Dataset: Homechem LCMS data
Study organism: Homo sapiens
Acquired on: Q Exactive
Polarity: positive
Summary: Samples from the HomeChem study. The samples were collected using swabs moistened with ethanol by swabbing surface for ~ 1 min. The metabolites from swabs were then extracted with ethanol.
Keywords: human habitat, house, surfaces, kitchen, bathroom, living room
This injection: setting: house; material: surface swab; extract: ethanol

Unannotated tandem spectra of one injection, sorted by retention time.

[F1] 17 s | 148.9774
80.948 625
84.960 128
85.048 82
86.956 80
87.026 243
87.044 167
87.063 56
88.048 263
89.907 172
94.975 66
96.897 53
103.024 514
105.003 152
108.044 55
113.079 53
120.990 77
121.035 323
126.055 85
130.934 60
131.019 999
139.009 221

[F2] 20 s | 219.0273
82.945 102
98.976 187
101.008 119
101.048 59
103.024 100
110.975 146
114.092 154
116.986 149
118.971 63
119.019 154
129.003 671
143.000 79
143.019 248
147.014 999
147.050 87
159.015 175
159.051 123
161.030 169
170.996 65
174.992 130
177.024 134
193.002 82
201.040 67

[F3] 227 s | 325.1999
81.070 478
83.049 726
86.097 577
91.054 669
93.070 653
95.049 409
95.086 482
99.044 766
107.086 641
109.065 588
109.101 402
111.081 438
119.086 473
121.101 440
123.081 639
125.096 710
127.112 398
133.102 492
135.080 528
137.096 383
145.102 352
149.097 502
179.106 375
181.086 411
289.180 696
307.189 435
307.212 400
325.198 999

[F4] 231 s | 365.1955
81.070 65
83.049 93
93.070 77
95.049 82
95.086 93
99.044 141
105.070 57
107.086 73
109.065 99
109.101 56
111.081 75
119.086 151
123.042 128
123.081 98
125.096 55
135.081 83
137.096 63
145.101 55
149.058 60
149.096 65
163.112 55
165.091 73
167.069 54
195.100 61
205.123 54
209.115 58
347.185 118
365.194 999

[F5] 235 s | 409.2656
81.070 414
83.049 364
85.065 478
93.070 568
95.049 499
95.086 451
97.065 402
99.044 832
107.086 692
109.065 669
109.102 354
111.081 479
119.086 450
121.101 476
123.081 687
125.096 999
133.101 435
135.081 567
137.096 464
145.101 452
149.096 566
153.091 393
161.097 502
163.112 537
165.091 482
205.123 405
293.137 350
391.206 403

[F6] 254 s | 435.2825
81.070 28
93.070 50
95.049 27
95.086 29
99.044 38
105.070 29
107.049 26
107.086 53
109.065 39
111.081 31
119.086 34
123.081 32
125.096 52
130.065 58
135.081 28
145.101 45
149.060 27
149.096 30
153.091 35
163.112 36
167.070 34
177.055 25
209.117 25
227.127 33
293.136 26
377.231 65
417.267 73
435.281 999

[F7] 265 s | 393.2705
81.070 330
83.049 325
93.070 481
95.086 431
97.065 345
99.044 656
105.070 371
107.086 536
109.065 588
119.086 507
121.101 375
123.081 655
125.096 678
127.112 692
133.101 421
135.080 485
137.096 327
139.075 350
145.101 432
149.096 473
155.107 344
159.117 352
163.112 604
187.112 415
189.128 411
205.123 735
375.256 421
393.265 999

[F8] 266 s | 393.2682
81.070 303
83.049 396
93.070 389
95.086 362
99.044 558
105.070 268
107.086 550
109.065 480
109.101 308
119.086 502
121.101 336
123.081 469
125.096 567
127.112 673
133.101 309
135.081 388
145.102 332
147.117 274
149.096 394
155.107 337
161.096 284
163.112 506
187.112 273
189.128 343
205.123 673
357.243 262
375.256 347
393.264 999

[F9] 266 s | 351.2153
81.070 73
85.065 58
93.070 108
95.049 56
95.086 107
97.065 60
99.044 110
105.070 64
107.086 122
109.065 98
111.081 66
119.086 80
121.101 83
123.081 103
125.096 94
133.101 78
135.081 66
145.101 72
147.117 77
149.096 76
151.112 53
159.117 56
163.112 82
205.123 53
223.132 65
315.196 63
333.206 103
351.215 999

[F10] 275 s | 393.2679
81.070 379
83.049 668
93.070 541
95.086 567
97.065 378
99.044 684
107.086 688
109.065 823
109.101 391
119.086 762
121.101 562
123.081 797
125.096 999
127.112 656
135.081 517
137.096 419
141.091 368
145.101 529
147.117 378
149.096 674
159.117 392
163.112 808
187.112 473
189.128 587
205.123 610
275.201 392
375.254 662
393.265 842
